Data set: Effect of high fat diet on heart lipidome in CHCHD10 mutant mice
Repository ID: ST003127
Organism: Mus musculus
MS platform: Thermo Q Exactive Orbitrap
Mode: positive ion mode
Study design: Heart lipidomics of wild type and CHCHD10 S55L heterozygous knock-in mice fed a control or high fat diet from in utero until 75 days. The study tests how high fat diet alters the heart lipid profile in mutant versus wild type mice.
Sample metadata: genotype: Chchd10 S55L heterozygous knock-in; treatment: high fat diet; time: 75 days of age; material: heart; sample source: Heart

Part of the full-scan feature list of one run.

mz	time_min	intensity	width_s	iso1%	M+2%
738.5403	15.28	9.4e5	12	60	-
866.5216	15.28	8.7e5	15	-	-
814.5729	15.29	3.5e6	14	50	23
1184.3389	15.29	8.6e5	8	127	-
782.4076	15.29	6.7e5	13	-	-
791.5741	15.29	6.5e5	15	-	-
746.5128	15.29	3.7e5	12	-	-
844.0317	15.29	2.8e5	7	-	-
805.0496	15.31	3.7e6	10	27	-
872.5336	15.31	2.5e6	16	46	-
937.6762	15.31	9.9e5	16	-	-
801.5370	15.31	7.9e5	13	115	-
841.6227	15.31	6.9e5	22	-	-
410.7603	15.31	4.9e5	7	-	-
328.3023	15.33	1.3e6	14	15	-
793.5581	15.33	1.1e6	13	107	-
862.5520	15.33	7.2e5	16	67	-
924.5049	15.33	6.7e5	16	-	-
884.4941	15.33	4.9e5	13	67	-
1195.3291	15.35	1.2e6	8	149	-
867.5194	15.35	5.9e5	14	-	-
782.4282	15.37	1.2e6	15	-	-
874.5387	15.37	1.1e6	22	36	-
875.6357	15.37	3.5e5	9	-	-
840.6215	15.39	1.1e6	22	-	-
869.5301	15.39	7.3e5	15	-	-
941.5341	15.39	6.8e5	9	-	-
851.5508	15.39	6.3e5	13	-	-
861.5438	15.39	5.9e5	16	-	-
938.6782	15.39	4.4e5	17	-	-
852.5565	15.41	5.7e6	16	53	-
762.5073	15.41	1.5e6	9	61	-
569.5404	15.41	1.3e6	10	-	-
868.5305	15.41	8.2e5	15	-	-
846.5979	15.41	8.0e5	12	-	-
704.5221	15.41	6.0e5	19	-	-
929.5482	15.41	4.7e5	3	-	-
842.6228	15.41	3.6e5	12	-	-
792.5474	15.43	5.5e5	10	-	-
827.6068	15.43	3.8e5	8	-	-
